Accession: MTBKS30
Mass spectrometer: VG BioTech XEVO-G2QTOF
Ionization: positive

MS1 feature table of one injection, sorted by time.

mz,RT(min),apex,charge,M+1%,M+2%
736.154,2.86,3.4e2,-,-,-
487.115,2.86,2.6e2,-,-,-
734.645,2.86,1.7e2,-,-,-
658.152,2.86,1.7e2,-,-,-
659.144,2.87,1.8e2,-,-,-
723.156,2.87,1.7e2,-,-,-
724.216,2.87,1.5e2,-,-,-
736.669,2.87,1.2e2,-,-,-
721.181,2.87,1.2e2,-,-,-
727.248,2.87,1.1e2,-,-,-
487.134,2.87,2.2e2,-,-,-
447.104,2.87,2.1e2,-,-,-
382.052,2.87,1.6e2,-,-,-
374.073,2.87,1.2e2,-,-,-
712.220,2.87,1.1e2,-,-,-
177.052,2.90,2.4e2,-,-,-
659.164,2.90,1.8e2,-,-,-
762.117,2.90,1.7e2,1,45,-
394.589,2.90,1.3e2,-,-,-
341.062,2.90,1.2e2,-,-,-
248.130,2.90,1.1e2,-,-,-
723.187,2.91,2.4e2,-,-,-
130.972,2.91,2.1e2,-,-,-
169.975,2.91,2.3e2,-,-,-
295.066,2.91,1.7e2,-,-,-
177.057,2.92,2.2e2,-,-,-
724.205,2.92,1.6e2,1,74,-
130.050,2.92,1.4e2,-,-,-
707.170,2.93,2.1e2,-,-,-
724.194,2.93,1.9e2,-,-,-
774.237,2.93,1.6e2,-,-,-
129.017,2.93,1.2e2,-,-,-
156.966,2.94,1.3e2,-,-,-
169.081,2.95,1.6e2,-,-,-
305.064,2.95,1.4e2,-,-,-
202.949,2.96,2.7e2,-,-,-
242.139,2.96,1.7e2,-,-,-
407.128,2.96,1.1e2,-,-,-
337.097,2.96,1.4e2,-,-,-
135.042,2.96,1.4e2,-,-,-
167.102,2.96,1.3e2,-,-,-
356.110,2.96,2.0e2,-,-,-
234.135,2.96,1.8e2,-,-,-
242.144,2.96,1.0e2,-,-,-
114.090,2.96,1.0e2,-,-,-
181.045,2.97,3.5e2,-,-,-
691.192,2.97,2.0e2,-,-,-
171.995,2.97,1.8e2,-,-,-
148.060,2.97,1.7e2,-,-,-
337.088,2.97,1.6e2,-,-,-
705.175,2.97,1.6e2,-,-,-
111.043,2.97,1.2e2,-,-,-
179.032,2.97,1.7e2,-,-,-
467.128,2.97,1.3e2,-,-,-
354.082,2.97,1.3e2,-,-,-
127.077,2.97,1.2e2,-,-,-
661.175,2.97,1.1e2,-,-,-
130.158,2.98,1.4e2,-,-,-
158.002,2.99,1.9e2,-,-,-
181.049,2.99,1.8e2,-,-,-
705.162,2.99,1.4e2,-,-,-
113.964,2.99,1.5e2,-,-,-
180.101,2.99,1.2e2,-,-,-
628.173,2.99,1.8e2,-,-,-
341.135,3.00,1.6e2,-,-,-
354.098,3.00,1.5e2,-,-,-
614.176,3.00,1.3e2,-,-,-
265.160,3.00,1.2e2,-,-,-
393.063,3.00,2.6e2,-,-,-
179.036,3.00,2.0e2,-,-,-
199.991,3.00,1.5e2,-,-,-
188.955,3.00,1.0e2,-,-,-
111.020,3.00,3.3e2,-,-,-
595.169,3.00,2.5e2,-,-,-
707.212,3.00,1.1e2,-,-,-
773.218,3.01,1.5e2,-,-,-
164.044,3.01,1.4e2,-,-,-
141.091,3.01,1.4e2,-,-,-
595.181,3.01,1.4e2,-,-,-
149.928,3.01,1.1e2,-,-,-
365.145,3.01,2.5e2,-,-,-
112.019,3.01,2.0e2,-,-,-
660.173,3.01,2.0e2,-,-,-
347.120,3.01,1.7e2,-,-,-
691.197,3.01,1.4e2,-,-,-
153.091,3.01,1.1e2,-,-,-
182.984,3.02,2.0e2,-,-,-
113.965,3.02,1.6e2,-,-,-
356.100,3.02,1.6e2,-,-,-
102.033,3.02,1.4e2,-,-,-
173.108,3.02,1.2e2,-,-,-
365.138,3.03,3.0e2,-,-,-
171.993,3.03,2.7e2,-,-,-
153.126,3.03,1.1e2,-,-,-
377.077,3.06,2.2e2,-,-,-
913.215,3.07,3.1e2,-,-,-
1118.195,3.07,3.0e2,-,-,-
601.075,3.07,2.9e2,-,-,-
1090.246,3.07,2.4e2,-,-,-
288.019,3.07,2.3e2,-,-,-
729.671,3.07,1.7e2,-,-,-
129.056,3.07,1.7e2,-,-,-
1267.314,3.07,1.4e2,-,-,-
402.163,3.07,1.4e2,-,-,-
117.033,3.07,1.1e2,-,-,-
382.060,3.09,3.2e2,-,-,-
735.157,3.09,2.7e2,-,-,-
179.033,3.11,2.7e2,-,-,-
913.184,3.11,2.4e2,-,-,-
731.174,3.11,2.0e2,-,-,-
724.185,3.11,1.2e2,-,-,-
517.120,3.11,1.1e2,-,-,-
157.048,3.11,1.0e2,-,-,-
394.051,3.12,3.5e2,-,-,-
561.604,3.12,3.2e2,-,-,-
544.132,3.12,2.3e2,-,-,-
551.614,3.12,2.1e2,-,-,-
728.703,3.12,1.1e2,-,-,-
601.099,3.14,3.1e2,-,-,-
757.217,3.14,2.8e2,1,69,-
355.059,3.14,2.4e2,-,-,-
270.002,3.14,2.4e2,-,-,-
147.935,3.14,1.0e2,-,-,-
498.010,3.15,2.0e2,-,-,-
238.051,3.15,1.7e2,-,-,-
449.039,3.16,1.7e2,-,-,-
369.087,3.16,1.1e2,-,-,-
141.955,3.19,1.7e2,-,-,-
182.982,3.19,1.4e2,-,-,-
128.949,3.20,1.8e2,-,-,-
113.096,3.20,1.4e2,-,-,-
130.965,3.21,3.1e2,-,-,-
473.241,3.22,2.4e2,-,-,-
559.111,3.22,1.9e2,-,-,-
141.958,3.22,1.8e2,-,-,-
177.057,3.22,2.2e2,-,-,-
158.005,3.22,1.6e2,-,-,-
148.059,3.22,1.3e2,-,-,-
165.042,3.23,1.7e2,-,-,-
128.951,3.23,2.7e2,-,-,-
127.073,3.23,2.6e2,-,-,-
179.036,3.23,1.4e2,-,-,-
498.006,3.23,1.2e2,-,-,-
238.055,3.24,2.3e2,-,-,-
171.993,3.24,2.2e2,-,-,-
177.050,3.24,1.5e2,-,-,-
199.985,3.25,1.3e2,-,-,-
89.503,3.26,1.3e2,-,-,-
186.949,3.26,1.1e2,-,-,-
473.250,3.26,2.1e2,-,-,-
517.140,3.26,1.6e2,-,-,-
113.964,3.26,1.4e2,-,-,-
149.930,3.26,1.3e2,-,-,-
218.163,3.27,1.7e2,-,-,-
158.002,3.27,1.4e2,-,-,-
190.957,3.27,1.3e2,-,-,-
154.988,3.28,2.6e2,-,-,-
217.539,3.28,1.4e2,-,-,-
199.989,3.28,1.3e2,-,-,-
295.110,3.28,1.2e2,-,-,-
420.190,3.28,3.4e2,-,-,-
202.948,3.28,1.8e2,-,-,-
484.200,3.28,1.2e2,-,-,-
405.170,3.29,2.9e2,-,-,-
141.960,3.29,1.5e2,-,-,-
171.097,3.29,1.1e2,-,-,-
365.064,3.30,3.6e2,-,-,-
130.970,3.30,2.8e2,-,-,-
164.044,3.31,3.2e2,-,-,-
182.982,3.31,2.0e2,-,-,-
112.017,3.34,2.3e2,-,-,-
167.110,3.34,1.0e2,-,-,-
182.986,3.34,2.4e2,-,-,-
169.979,3.34,2.3e2,-,-,-
478.642,3.34,1.1e2,-,-,-
156.964,3.34,1.0e2,-,-,-
182.964,3.36,1.1e2,-,-,-
394.052,3.36,3.3e2,-,-,-
470.650,3.36,1.5e2,-,-,-
307.090,3.36,1.1e2,-,-,-
217.543,3.37,2.3e2,-,-,-
238.058,3.37,1.3e2,-,-,-
154.991,3.37,1.1e2,-,-,-
270.004,3.38,3.1e2,-,-,-
209.154,3.38,2.9e2,-,-,-
515.118,3.38,2.7e2,-,-,-
288.016,3.38,1.3e2,-,-,-
624.286,3.38,1.1e2,-,-,-
337.090,3.40,2.6e2,-,-,-
707.162,3.40,2.5e2,-,-,-
408.019,3.40,2.4e2,-,-,-
558.602,3.40,2.1e2,-,-,-
195.027,3.40,1.5e2,-,-,-
763.122,3.42,2.9e2,-,-,-
111.044,3.42,2.5e2,-,-,-
182.048,3.42,1.9e2,-,-,-
517.139,3.42,1.2e2,-,-,-
171.098,3.42,1.1e2,-,-,-
369.083,3.42,1.1e2,-,-,-
374.077,3.43,2.9e2,-,-,-
730.186,3.43,1.7e2,-,-,-
370.087,3.43,1.2e2,-,-,-
369.092,3.43,1.1e2,-,-,-
177.057,3.44,3.4e2,-,-,-
323.125,3.44,2.0e2,-,-,-
288.009,3.44,1.3e2,-,-,-
165.090,3.47,1.4e2,-,-,-
95.084,3.47,1.1e2,-,-,-
163.110,3.48,1.7e2,-,-,-
111.019,3.49,2.6e2,-,-,-
128.954,3.49,2.2e2,-,-,-
183.103,3.49,1.4e2,-,-,-
391.050,3.50,1.8e2,-,-,-
595.169,3.50,1.7e2,-,-,-
215.075,3.51,2.3e2,-,-,-
378.073,3.51,1.1e2,-,-,-
451.129,3.52,2.0e2,-,-,-
459.206,3.52,1.6e2,-,-,-
154.989,3.53,1.9e2,-,-,-
165.055,3.53,1.6e2,-,-,-
141.956,3.54,1.8e2,-,-,-
197.121,3.54,1.5e2,-,-,-
354.097,3.54,1.1e2,-,-,-
112.017,3.55,1.5e2,-,-,-
183.099,3.55,1.1e2,-,-,-
571.176,3.56,2.6e2,-,-,-
171.992,3.56,2.4e2,-,-,-
199.986,3.57,1.7e2,-,-,-
356.102,3.57,1.6e2,-,-,-
112.017,3.57,1.5e2,-,-,-
147.930,3.57,1.5e2,-,-,-
158.004,3.57,1.4e2,-,-,-
186.959,3.58,2.5e2,-,-,-
345.137,3.58,2.0e2,-,-,-
186.954,3.61,2.9e2,-,-,-
182.986,3.61,1.7e2,-,-,-
202.953,3.61,1.6e2,-,-,-
571.688,3.61,1.4e2,-,-,-
128.952,3.62,3.1e2,-,-,-
156.961,3.62,1.1e2,-,-,-
444.603,3.64,2.2e2,-,-,-
113.963,3.64,1.4e2,-,-,-
959.711,3.64,1.3e2,-,-,-
495.093,3.64,1.9e2,-,-,-
485.587,3.64,1.4e2,-,-,-
141.955,3.64,1.3e2,-,-,-
233.087,3.64,1.1e2,-,-,-
129.020,3.64,1.0e2,-,-,-
852.298,3.65,1.3e2,-,-,-
951.222,3.65,1.2e2,2,110,-
186.956,3.66,2.0e2,-,-,-
666.222,3.66,1.4e2,-,-,-
960.701,3.66,1.3e2,-,-,-
970.194,3.66,1.2e2,-,-,-
199.986,3.66,1.1e2,-,-,-
169.978,3.66,2.8e2,-,-,-
112.019,3.66,2.1e2,-,-,-
443.296,3.67,2.4e2,-,-,-
147.041,3.67,2.0e2,-,-,-
210.148,3.67,1.4e2,-,-,-
958.692,3.67,1.4e2,-,-,-
141.089,3.67,1.0e2,-,-,-
534.200,3.67,2.1e2,-,-,-
960.210,3.67,1.2e2,-,-,-
563.182,3.67,1.1e2,-,-,-
183.102,3.68,1.4e2,-,-,-
465.108,3.69,2.3e2,-,-,-
171.995,3.69,1.8e2,-,-,-
816.259,3.69,1.2e2,-,-,-
407.075,3.70,1.9e2,-,-,-
186.953,3.70,1.5e2,-,-,-
535.116,3.70,1.5e2,2,87,-
571.178,3.70,1.0e2,-,-,-
445.099,3.71,1.4e2,-,-,-
816.280,3.72,1.5e2,-,-,-
128.107,3.72,1.2e2,-,-,-
625.164,3.72,1.1e2,-,-,-
527.614,3.75,2.8e2,2,97,-
518.627,3.75,2.3e2,-,-,-
506.103,3.75,1.9e2,-,-,-
293.099,3.75,1.4e2,-,-,-
515.098,3.75,1.1e2,-,-,-
182.984,3.75,1.0e2,-,-,-
611.177,3.76,1.9e2,-,-,-
528.608,3.76,1.7e2,-,-,-
474.616,3.76,1.2e2,-,-,-
654.638,3.77,2.4e2,-,-,-
440.248,3.77,1.9e2,-,-,-
164.043,3.81,1.3e2,-,-,-
230.057,3.81,2.0e2,-,-,-
225.145,3.81,1.2e2,-,-,-
197.117,3.82,1.3e2,-,-,-
645.191,3.83,1.9e2,-,-,-
361.087,3.83,1.0e2,-,-,-
284.125,3.84,2.1e2,-,-,-
325.069,3.85,1.9e2,-,-,-
225.165,3.85,1.7e2,-,-,-
171.151,3.85,1.5e2,-,-,-
90.504,3.85,1.2e2,-,-,-
407.072,3.85,2.2e2,-,-,-
414.176,3.85,1.8e2,-,-,-
284.137,3.85,1.3e2,-,-,-
517.135,3.86,2.7e2,-,-,-
169.980,3.86,2.6e2,-,-,-
609.170,3.86,1.6e2,-,-,-
155.107,3.86,1.3e2,-,-,-
355.103,3.86,3.1e2,-,-,-
182.989,3.86,1.5e2,-,-,-
113.965,3.86,1.2e2,-,-,-
125.096,3.86,1.1e2,-,-,-
607.143,3.87,1.7e2,-,-,-
141.092,3.87,1.0e2,-,-,-
182.982,3.90,1.5e2,-,-,-
158.004,3.91,1.1e2,-,-,-
156.966,3.91,1.0e2,-,-,-
535.140,3.91,3.2e2,-,-,-
343.083,3.91,2.2e2,-,-,-
729.390,3.91,1.8e2,-,-,-
649.116,3.91,1.8e2,-,-,-
614.168,3.91,1.2e2,-,-,-
186.982,3.91,1.2e2,-,-,-
301.036,3.92,3.1e2,-,-,-
628.187,3.93,1.4e2,-,-,-
581.170,3.93,1.3e2,-,-,-
363.138,3.94,1.9e2,-,-,-
947.276,3.95,2.6e2,-,-,-
314.138,3.95,2.0e2,-,-,-
191.139,3.95,1.6e2,-,-,-
111.981,3.95,1.2e2,-,-,-
135.077,3.95,1.1e2,-,-,-
130.048,3.95,1.0e2,-,-,-
163.133,3.95,1.8e2,-,-,-
112.018,3.96,2.2e2,-,-,-
171.994,3.96,1.8e2,-,-,-
975.238,3.96,1.4e2,-,-,-
947.253,3.96,1.3e2,-,-,-
947.286,3.96,2.1e2,-,-,-
113.962,3.96,1.1e2,-,-,-
975.264,3.97,2.2e2,-,-,-
974.258,3.97,2.0e2,-,-,-
224.166,3.97,1.3e2,-,-,-
932.265,3.97,1.3e2,-,-,-
916.256,3.97,3.0e2,-,-,-
182.960,3.97,1.5e2,-,-,-
102.036,3.97,1.2e2,-,-,-
186.955,3.98,3.1e2,-,-,-
916.236,3.98,2.5e2,1,55,-
148.059,3.98,1.7e2,-,-,-
207.138,3.98,2.0e2,-,-,-
197.118,3.98,1.5e2,-,-,-
129.092,3.98,1.2e2,-,-,-
167.106,3.98,1.1e2,-,-,-
535.149,3.98,1.1e2,-,-,-
948.294,3.98,1.0e2,-,-,-
169.975,3.98,3.1e2,-,-,-
141.956,3.98,1.4e2,-,-,-
147.041,3.98,1.4e2,-,-,-
197.113,3.98,1.1e2,-,-,-
343.084,3.99,1.8e2,-,-,-
355.094,3.99,1.8e2,-,-,-
932.247,3.99,1.6e2,-,-,-
433.109,3.99,1.7e2,-,-,-
449.098,3.99,1.5e2,-,-,-
355.112,3.99,1.1e2,-,-,-
133.100,3.99,1.1e2,-,-,-
199.990,3.99,1.0e2,-,-,-
583.161,4.00,3.1e2,-,-,-
836.294,4.00,3.2e2,-,-,-
182.982,4.00,1.2e2,-,-,-
227.129,4.00,1.1e2,-,-,-
287.052,4.01,1.6e2,-,-,-
836.263,4.01,1.9e2,-,-,-
130.961,4.01,1.5e2,-,-,-
837.278,4.02,2.3e2,-,-,-
251.171,4.02,2.0e2,-,-,-
219.099,4.03,2.2e2,-,-,-
947.279,4.03,2.2e2,-,-,-
169.969,4.03,1.4e2,-,-,-
572.256,4.03,1.0e2,-,-,-
154.990,4.03,1.4e2,-,-,-
184.986,4.03,1.1e2,-,-,-
733.938,4.05,3.5e2,-,-,-
188.954,4.05,1.0e2,-,-,-
777.246,4.06,2.3e2,-,-,-
916.642,4.06,1.8e2,-,-,-
158.003,4.06,1.2e2,-,-,-
199.986,4.06,1.2e2,-,-,-
734.318,4.06,2.3e2,-,-,-
916.896,4.06,1.8e2,2,86,-
289.072,4.07,3.0e2,-,-,-
733.724,4.07,2.3e2,-,-,-
272.542,4.07,1.5e2,-,-,-
779.284,4.07,1.4e2,-,-,-
182.985,4.07,1.4e2,-,-,-
916.231,4.07,1.4e2,-,-,-
226.183,4.07,1.2e2,-,-,-
102.032,4.07,1.1e2,-,-,-
302.049,4.07,1.1e2,-,-,-
302.035,4.08,1.0e2,-,-,-
302.040,4.09,1.2e2,-,-,-
